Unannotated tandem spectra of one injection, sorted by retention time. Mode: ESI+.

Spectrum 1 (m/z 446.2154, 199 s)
[410.234,100],[374.259,59],[412.235,30],[375.260,10],[411.246,10],[162.089,10],[386.241,10],[387.247,8],[229.056,8],[351.264,7],[376.266,6],[394.188,6],[123.015,6],[416.241,5],[414.231,5]

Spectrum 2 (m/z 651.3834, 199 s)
[651.384,100],[411.193,29],[379.165,25],[619.356,24],[506.270,16],[224.148,11],[620.361,8],[412.198,6],[538.298,6],[380.169,5],[297.120,5],[507.273,4],[265.092,4],[279.109,3],[377.236,3],[269.087,2],[246.132,2],[539.298,2]

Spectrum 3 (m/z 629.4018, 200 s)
[224.149,100],[225.152,15],[310.189,7],[395.245,5],[156.080,4],[152.047,3],[238.128,3]

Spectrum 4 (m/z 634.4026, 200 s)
[632.390,100],[634.403,97],[310.189,49],[395.245,37],[156.079,30],[224.148,26],[225.152,22],[238.129,20],[376.203,14],[262.129,10],[408.234,10],[366.181,9],[311.193,9],[239.074,8],[489.294,8],[521.319,7],[362.188,7],[226.155,6]

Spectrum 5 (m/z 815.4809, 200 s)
[815.481,100],[741.407,98],[742.410,45],[667.331,37],[643.330,22],[453.205,16],[668.335,16],[527.283,11],[243.069,11],[413.209,10],[723.397,9],[429.204,8],[743.409,8],[527.201,7],[454.203,7],[644.342,6],[559.241,6],[583.274,5]

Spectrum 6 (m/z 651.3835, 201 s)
[651.383,100],[411.194,30],[379.165,24],[619.357,21],[224.149,15],[506.270,14],[538.298,8],[620.360,8],[412.195,7],[380.171,6],[297.119,5],[265.092,4],[269.087,3],[507.271,3],[377.235,3],[246.132,2],[539.300,2],[621.366,2]

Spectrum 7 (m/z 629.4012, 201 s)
[224.148,100],[225.152,13],[310.188,8],[395.243,4],[156.080,4],[238.128,3],[152.048,3]

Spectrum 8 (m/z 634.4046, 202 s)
[632.388,100],[634.403,94],[310.188,52],[395.245,34],[156.080,25],[224.147,20],[238.128,18],[376.202,13],[225.152,12],[262.128,9],[239.072,9],[408.230,9],[521.320,8],[396.249,8],[366.181,8],[226.154,8],[602.375,7],[489.292,7]

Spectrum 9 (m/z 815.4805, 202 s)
[815.479,100],[741.405,95],[667.331,46],[742.407,42],[453.203,19],[668.338,16],[723.393,15],[643.329,13],[743.419,10],[141.068,9],[441.214,9],[167.084,8],[527.218,7],[724.395,7],[243.068,6],[601.282,6],[237.095,5],[527.281,5]

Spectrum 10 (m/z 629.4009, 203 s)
[224.148,100],[225.152,13],[310.189,12],[156.080,7],[395.245,6],[238.129,4],[152.048,2]

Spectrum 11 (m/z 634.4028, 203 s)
[632.389,100],[634.403,50],[310.189,49],[395.245,32],[156.079,26],[238.129,21],[224.149,11],[225.150,9],[396.248,8],[311.192,7],[376.203,5],[408.230,5],[366.181,5],[489.291,5],[239.074,4],[262.127,4],[602.379,4],[226.155,4]

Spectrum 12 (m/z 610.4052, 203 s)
[238.128,100],[156.080,47],[239.132,16],[224.148,16],[210.132,14],[341.197,14],[242.197,12],[355.251,10],[83.017,4],[356.253,3],[157.085,3],[326.191,3],[72.047,3],[342.202,3],[225.153,2],[270.194,2]

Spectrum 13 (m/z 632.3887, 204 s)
[632.388,100],[224.148,64],[310.188,56],[395.245,35],[156.080,33],[238.128,21],[225.152,12],[311.191,10],[396.249,8],[126.027,4],[157.083,4],[239.132,3],[462.254,3],[260.112,2],[83.018,2],[182.098,2],[152.049,2],[408.230,1]

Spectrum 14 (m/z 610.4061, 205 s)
[238.128,100],[156.080,46],[341.198,15],[239.132,14],[242.196,13],[355.251,10],[224.148,5],[210.132,5],[157.083,4],[342.201,4],[270.194,3],[83.018,2],[243.200,2],[72.047,2]

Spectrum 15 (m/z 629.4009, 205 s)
[224.148,100],[310.188,98],[395.245,57],[156.080,52],[238.129,39],[225.152,16],[311.193,10],[396.248,9],[462.253,6],[260.112,5],[126.027,5],[239.132,4],[83.018,3],[157.083,3],[152.048,3],[211.114,3],[182.098,2]

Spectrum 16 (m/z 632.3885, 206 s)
[632.388,100],[310.189,59],[395.245,36],[156.080,33],[238.129,22],[224.148,19],[311.192,10],[396.248,9],[225.152,3],[239.133,3],[462.253,3],[126.027,3],[157.083,3],[260.112,3],[83.018,2],[211.114,2],[182.098,1]

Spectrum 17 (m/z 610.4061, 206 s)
[238.129,100],[156.080,50],[239.132,15],[341.198,15],[242.197,14],[355.250,9],[157.083,5],[342.201,3],[83.018,3],[270.194,3],[243.200,2],[72.047,2]

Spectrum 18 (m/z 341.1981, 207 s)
[156.080,100],[139.052,19],[83.017,18],[238.128,16],[157.082,9],[182.100,5],[239.132,4],[168.081,3]

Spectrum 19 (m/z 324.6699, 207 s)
[156.080,100],[301.095,37],[319.107,19],[238.129,17],[283.083,16],[257.104,16],[256.060,14],[277.094,13],[239.091,11],[144.010,8],[139.052,8],[157.083,7],[241.073,7],[259.082,7],[83.018,6],[206.052,5],[248.065,4],[125.997,4]

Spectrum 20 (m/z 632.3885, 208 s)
[632.388,100],[310.189,61],[395.245,37],[156.080,35],[238.129,22],[224.148,11],[311.192,10],[396.249,9],[462.253,4],[126.027,3],[239.132,3],[157.083,3],[260.112,3],[83.018,2],[225.151,2],[211.113,1]

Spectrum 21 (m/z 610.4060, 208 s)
[238.129,100],[156.080,49],[341.198,15],[239.132,15],[242.197,14],[355.251,10],[157.083,5],[342.201,3],[270.193,3],[83.017,3],[72.047,3],[243.200,2]

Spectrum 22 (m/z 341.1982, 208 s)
[156.080,100],[238.126,12],[139.051,8],[157.084,7],[83.018,6],[239.134,3]

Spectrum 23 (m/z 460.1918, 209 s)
[390.189,100],[392.186,62],[354.212,44],[404.206,33],[120.076,27],[391.193,21],[406.203,20],[368.228,15],[426.167,15],[356.209,15],[428.164,14],[393.190,13],[394.186,10],[355.215,10],[405.208,9],[422.215,9],[88.045,6],[440.184,6]

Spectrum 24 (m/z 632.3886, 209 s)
[632.388,100],[310.189,59],[395.245,36],[156.080,34],[238.129,22],[311.192,10],[396.248,8],[239.132,3],[157.083,3],[224.148,3],[260.112,3],[462.255,3],[126.027,3],[83.017,2],[211.114,2],[630.410,1],[312.195,1]

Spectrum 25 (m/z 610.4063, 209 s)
[238.129,100],[156.080,50],[239.132,15],[341.198,15],[242.197,13],[355.251,9],[157.083,4],[342.200,3],[270.194,3],[83.018,3],[72.047,3],[356.254,2]

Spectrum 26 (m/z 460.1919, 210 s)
[390.189,100],[392.186,64],[354.211,48],[404.205,38],[120.075,27],[391.193,23],[406.203,19],[393.189,15],[368.227,15],[426.168,14],[428.165,14],[356.208,13],[394.187,13],[355.217,10],[422.217,7],[405.208,7],[88.045,6],[440.183,6]

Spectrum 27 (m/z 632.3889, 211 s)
[632.388,100],[310.189,67],[156.080,40],[395.245,37],[238.129,24],[311.192,10],[396.249,8],[224.149,4],[462.252,4],[260.113,4],[126.027,3],[630.409,3],[239.132,3],[157.083,3],[83.017,2],[312.194,1],[397.251,1]

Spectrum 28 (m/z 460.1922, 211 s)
[390.190,100],[392.187,58],[354.211,46],[404.206,36],[391.192,24],[120.075,24],[406.204,18],[426.167,16],[368.227,16],[356.209,16],[428.165,15],[393.191,14],[355.216,11],[394.185,10],[405.208,9],[88.045,8],[442.182,7],[422.221,7]

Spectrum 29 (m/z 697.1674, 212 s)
[661.190,100],[663.191,40],[662.192,35],[697.167,27],[617.202,18],[664.191,10],[619.198,10],[618.200,7],[419.114,4],[415.120,4],[604.253,3],[559.214,3],[665.200,3],[195.040,3],[459.112,3],[131.061,3],[215.069,2],[386.260,2]

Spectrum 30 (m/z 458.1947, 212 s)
[390.189,100],[392.187,60],[354.211,55],[404.205,39],[120.075,28],[391.194,22],[406.203,21],[368.226,20],[428.164,18],[426.167,16],[356.210,14],[355.214,12],[88.045,8],[393.189,8],[102.062,8],[405.210,8],[440.182,7],[422.218,7]

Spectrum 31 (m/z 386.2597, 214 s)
[386.259,100],[268.288,3],[223.049,2],[283.248,2],[206.098,2],[149.108,2],[311.294,1],[225.026,1],[269.291,1],[205.105,1],[299.048,1]

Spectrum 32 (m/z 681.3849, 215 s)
[681.384,100],[439.226,19],[591.260,13],[265.129,8],[195.040,8],[217.083,4],[605.271,4],[440.229,4],[592.268,4],[665.295,4],[198.039,4],[507.291,3],[666.302,2],[215.070,2],[606.278,2],[223.039,2],[439.138,2],[196.043,2]

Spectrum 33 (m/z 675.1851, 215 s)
[195.042,100],[223.037,64],[198.040,50],[215.069,44],[217.085,27],[184.024,19],[386.262,15],[437.122,11],[196.041,10],[224.146,10],[419.171,10],[419.111,10],[216.072,8],[453.135,8],[129.969,8],[641.225,8],[355.279,8],[439.143,7]

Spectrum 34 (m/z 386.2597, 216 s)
[386.260,100],[283.251,4],[268.249,3],[268.286,3],[310.298,3],[105.043,2],[225.025,2],[206.097,2],[128.082,2],[212.182,1],[223.046,1],[184.145,1],[97.071,1],[109.072,1],[198.165,1],[284.256,1],[163.127,1]

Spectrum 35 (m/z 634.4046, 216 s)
[634.405,100],[362.186,21],[262.127,18],[632.389,18],[394.215,17],[239.074,17],[366.182,13],[489.287,9],[602.375,8],[210.132,8],[521.319,7],[479.272,6],[310.189,6],[294.156,6],[395.219,5],[363.188,5],[395.244,5],[224.148,4]

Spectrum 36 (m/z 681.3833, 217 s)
[681.383,100],[591.260,17],[439.225,14],[265.129,9],[605.269,7],[665.301,7],[592.263,6],[440.231,5],[386.258,4],[616.388,4],[606.276,3],[667.320,2],[224.145,2],[507.283,2],[355.272,2],[153.029,2],[563.229,2],[563.265,2]

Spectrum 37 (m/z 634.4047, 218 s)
[634.403,100],[632.388,19],[362.186,18],[366.183,16],[239.074,16],[394.216,13],[262.126,12],[489.289,10],[310.188,9],[479.268,9],[602.378,8],[521.317,7],[395.247,6],[210.129,5],[631.379,5],[395.218,5],[224.150,4],[238.129,4]

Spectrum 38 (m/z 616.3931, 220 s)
[616.394,100],[376.202,58],[262.128,26],[503.307,19],[379.167,16],[377.209,14],[540.005,11],[224.148,8],[504.310,5],[477.986,5],[506.268,4],[558.017,4],[475.992,3],[393.965,3],[455.985,3],[263.130,3],[380.169,3],[413.972,3]

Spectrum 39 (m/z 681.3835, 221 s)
[681.383,100],[425.209,17],[507.291,6],[591.259,6],[426.212,4],[279.145,3],[251.112,2],[508.296,2],[592.260,2],[667.312,1],[665.298,1],[298.132,1],[619.257,1],[607.293,1],[427.215,1],[616.395,1],[637.390,1],[280.146,1]

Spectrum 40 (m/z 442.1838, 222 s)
[406.205,100],[370.228,37],[408.203,31],[407.208,19],[139.012,10],[371.230,9],[380.307,4],[120.015,4],[136.996,4],[409.206,3],[372.236,3]

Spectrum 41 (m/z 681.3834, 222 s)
[681.383,100],[425.209,21],[507.290,6],[426.213,4],[591.259,4],[279.144,3],[251.111,3],[508.295,2],[592.263,1],[667.313,1],[665.297,1],[427.216,1],[607.293,1],[439.223,1],[280.148,1]

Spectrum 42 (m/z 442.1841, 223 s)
[406.205,100],[370.227,36],[408.204,28],[407.209,22],[139.012,12],[371.230,10],[380.309,5],[409.206,5],[136.997,4],[440.311,3]

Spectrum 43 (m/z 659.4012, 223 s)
[143.046,100],[111.017,39],[115.048,37],[99.015,32],[221.137,31],[257.161,22],[193.104,20],[161.110,19],[147.093,18],[225.133,18],[211.114,17],[175.076,15],[207.121,15],[155.085,15],[85.033,13],[137.108,12],[229.127,12],[101.031,11]

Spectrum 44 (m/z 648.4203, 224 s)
[648.420,100],[376.202,22],[262.128,20],[408.230,19],[503.307,11],[616.393,9],[535.332,9],[646.404,6],[377.206,6],[224.149,5],[409.235,5],[294.157,4],[253.092,4],[617.396,4],[310.189,3],[380.196,3],[504.310,3],[263.132,3]

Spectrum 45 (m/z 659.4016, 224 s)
[143.047,100],[111.017,42],[115.048,34],[99.015,31],[221.137,30],[193.104,23],[175.077,21],[225.132,21],[257.161,18],[101.030,18],[147.093,17],[211.116,17],[161.111,17],[229.127,14],[155.084,13],[137.109,12],[207.120,12],[239.150,11]

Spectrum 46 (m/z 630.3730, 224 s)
[630.373,100],[224.148,64],[225.152,34],[380.162,19],[493.249,14],[253.054,12],[390.181,8],[477.289,7],[392.235,5],[517.285,5],[381.166,4],[494.249,4],[138.103,4],[246.134,4],[226.155,4],[377.233,3],[276.110,3],[355.251,3]

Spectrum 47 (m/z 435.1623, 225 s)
[136.997,100],[433.284,30],[399.182,13],[251.143,8],[99.014,6],[319.217,6],[133.076,6],[383.170,6],[351.162,5],[138.000,5]

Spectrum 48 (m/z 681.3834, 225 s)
[681.383,100],[425.210,20],[507.291,6],[426.213,4],[279.144,3],[251.111,3],[508.294,2],[427.216,1],[591.262,1],[215.072,1]

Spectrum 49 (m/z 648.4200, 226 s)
[648.420,100],[376.203,23],[262.128,21],[408.230,20],[503.307,11],[616.394,10],[535.334,9],[377.207,6],[224.148,6],[409.233,5],[294.156,4],[253.091,4],[380.199,4],[617.394,4],[263.131,3],[504.311,3],[646.406,3],[536.338,3]

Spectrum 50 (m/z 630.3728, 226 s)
[224.148,100],[630.373,64],[225.152,57],[380.161,13],[493.251,9],[253.054,8],[226.156,7],[390.184,5],[595.416,4],[477.290,3],[138.103,3],[355.252,3],[246.132,3],[517.288,3],[382.174,3],[279.120,3],[495.261,2],[392.234,2]

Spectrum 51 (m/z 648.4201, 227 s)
[648.420,100],[376.202,28],[262.128,24],[408.230,23],[503.306,11],[616.393,9],[535.333,9],[224.148,7],[377.206,6],[409.233,5],[380.197,5],[294.156,4],[253.090,4],[263.131,3],[617.397,3],[504.309,3],[536.339,3],[246.132,2]

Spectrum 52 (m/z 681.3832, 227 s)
[681.383,100],[425.209,17],[507.290,5],[426.213,4],[279.143,3],[251.111,2],[508.294,2],[427.213,1]

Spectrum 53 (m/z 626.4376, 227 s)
[224.148,100],[225.152,15],[623.032,14],[624.034,3],[594.411,2]

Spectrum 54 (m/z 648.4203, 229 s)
[648.420,100],[376.203,27],[408.230,23],[262.128,23],[503.307,11],[535.334,10],[616.393,10],[224.149,8],[377.207,6],[409.234,5],[294.157,5],[380.198,4],[617.396,4],[253.091,4],[504.310,4],[263.132,3],[536.337,3],[493.286,2]

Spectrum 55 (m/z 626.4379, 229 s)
[224.148,100],[225.152,15],[623.032,12],[624.034,3]

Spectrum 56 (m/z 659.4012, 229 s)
[143.046,100],[111.017,44],[115.048,35],[99.015,32],[221.137,25],[257.161,20],[193.104,20],[161.111,19],[175.076,17],[225.133,16],[155.085,16],[137.108,15],[229.127,15],[147.093,15],[101.031,13],[85.033,12],[207.122,12],[239.149,11]

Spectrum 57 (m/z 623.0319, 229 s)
[224.148,100],[623.032,44],[540.004,37],[477.986,13],[558.016,11],[225.151,10],[393.964,8],[475.991,7],[455.983,6],[413.971,5],[415.967,5],[331.944,4],[541.007,4],[351.953,3],[457.980,2],[152.048,2],[289.932,2],[594.410,2]

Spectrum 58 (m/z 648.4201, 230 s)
[648.420,100],[376.203,29],[408.230,24],[262.128,24],[503.307,11],[535.334,10],[616.394,10],[224.148,8],[377.207,7],[409.233,5],[380.198,5],[294.156,4],[253.091,4],[617.397,4],[263.131,4],[504.310,4],[536.337,3],[246.133,2]

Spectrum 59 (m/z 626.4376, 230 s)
[224.148,100],[225.152,15],[623.032,14],[624.035,4]

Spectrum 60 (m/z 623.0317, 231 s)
[224.148,100],[623.032,52],[540.004,44],[477.986,16],[558.015,14],[393.964,9],[475.991,9],[225.152,9],[455.982,8],[413.971,7],[415.967,6],[331.944,5],[541.005,5],[351.952,4],[289.931,3],[457.979,2]

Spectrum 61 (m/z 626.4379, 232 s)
[224.148,100],[623.031,21],[225.152,15],[624.033,5],[541.006,3],[152.048,2]

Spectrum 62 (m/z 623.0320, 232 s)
[224.148,100],[623.031,95],[540.004,79],[477.985,32],[558.015,26],[393.965,18],[475.989,17],[455.983,16],[415.967,11],[331.944,9],[413.970,9],[225.152,9],[541.006,8],[351.952,6],[457.979,5],[289.932,5],[353.947,4],[559.018,3]

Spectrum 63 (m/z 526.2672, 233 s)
[146.058,100],[198.094,85],[226.092,40],[432.237,34],[412.255,30],[396.260,22],[434.235,18],[162.091,15],[440.251,12],[460.232,10],[494.257,10],[492.264,9],[130.061,9],[414.263,9],[448.230,8],[199.098,8],[413.259,8],[147.062,8]

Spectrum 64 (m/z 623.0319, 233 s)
[623.032,100],[540.004,88],[224.148,53],[477.986,33],[558.016,27],[475.990,21],[393.964,20],[455.983,18],[415.967,13],[413.971,12],[331.944,10],[541.007,10],[351.952,8],[289.932,6],[353.947,5],[457.980,5],[269.925,5],[225.152,4]

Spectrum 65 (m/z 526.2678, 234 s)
[146.058,100],[198.094,89],[412.256,41],[226.091,32],[432.239,28],[396.260,25],[162.091,19],[434.233,17],[494.256,14],[460.234,12],[414.256,12],[448.233,12],[440.253,10],[424.256,10],[492.262,9],[130.061,8],[462.231,8],[450.236,8]

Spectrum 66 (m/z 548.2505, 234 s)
[280.103,100],[198.094,44],[412.255,40],[153.029,25],[220.078,18],[180.080,17],[164.047,13],[281.107,13],[208.077,11],[430.267,11],[414.253,10],[413.257,10],[494.261,10],[512.271,7],[186.095,7],[376.274,6],[224.073,6],[448.232,5]

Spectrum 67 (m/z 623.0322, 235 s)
[623.032,100],[540.004,84],[477.986,34],[558.015,29],[393.964,21],[475.990,20],[455.983,18],[413.971,13],[224.148,13],[415.966,11],[331.945,10],[541.008,9],[351.952,7],[289.932,6],[457.980,6],[269.924,5],[353.947,5],[373.957,4]

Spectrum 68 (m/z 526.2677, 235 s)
[146.058,100],[198.094,58],[412.255,51],[432.238,33],[396.261,25],[226.091,24],[434.234,23],[162.091,20],[460.233,18],[440.250,13],[448.236,13],[414.256,12],[413.258,11],[494.259,11],[433.240,11],[130.061,10],[492.261,10],[424.255,10]

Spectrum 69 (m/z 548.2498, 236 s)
[280.103,100],[412.255,44],[198.094,40],[153.029,30],[414.253,16],[281.105,15],[220.078,14],[208.077,14],[164.047,14],[413.258,13],[180.079,12],[224.072,9],[494.260,9],[186.093,8],[430.268,8],[512.272,7],[156.079,7],[376.280,6]

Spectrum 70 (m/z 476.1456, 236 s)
[404.189,100],[396.305,94],[440.167,41],[406.188,25],[442.165,22],[397.306,21],[405.195,17],[136.995,10],[370.240,10],[368.214,9],[441.173,8],[139.011,7],[380.308,5],[162.091,4],[398.273,3],[414.270,3],[444.166,3],[265.087,3]

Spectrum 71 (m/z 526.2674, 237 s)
[146.058,100],[198.095,86],[412.256,68],[432.237,42],[406.203,42],[396.260,34],[226.091,32],[162.091,31],[434.234,24],[460.233,22],[440.250,20],[448.234,20],[404.206,19],[414.254,18],[130.062,17],[102.062,15],[424.256,14],[462.231,14]

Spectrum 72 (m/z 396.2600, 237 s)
[255.137,100],[257.134,29],[254.153,26],[256.142,18],[272.166,16],[131.061,14],[100.985,13],[396.260,10],[121.076,6],[105.041,6],[93.040,5],[133.077,5],[274.162,5],[149.073,5],[102.983,5],[173.111,5],[218.174,5],[258.139,4]

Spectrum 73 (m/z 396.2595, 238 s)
[255.137,100],[254.152,25],[257.134,25],[100.986,25],[256.143,19],[272.163,13],[131.061,12],[102.984,9],[149.073,9],[396.263,8],[125.070,8],[107.058,8],[121.075,7],[95.055,7],[145.078,6],[93.040,6],[105.041,5],[218.175,5]

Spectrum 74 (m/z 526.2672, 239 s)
[406.204,100],[412.255,50],[404.204,45],[146.058,41],[432.239,36],[332.250,23],[407.204,23],[405.209,22],[414.255,21],[434.234,20],[162.091,19],[396.261,18],[408.201,17],[488.209,15],[440.250,15],[368.227,14],[460.236,14],[448.233,12]

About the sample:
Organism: Moorena bouillonii
MS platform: impact HD
This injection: setting: Lakshadweep Islands; shrimp association: shrimp; material: cyanobacterial biomass; latitude and longitude as deposited: 10.55 N, 72.62 E; extract: dichloromethane-methanol (2:1)
Dataset: Moorena bouillonii extracts
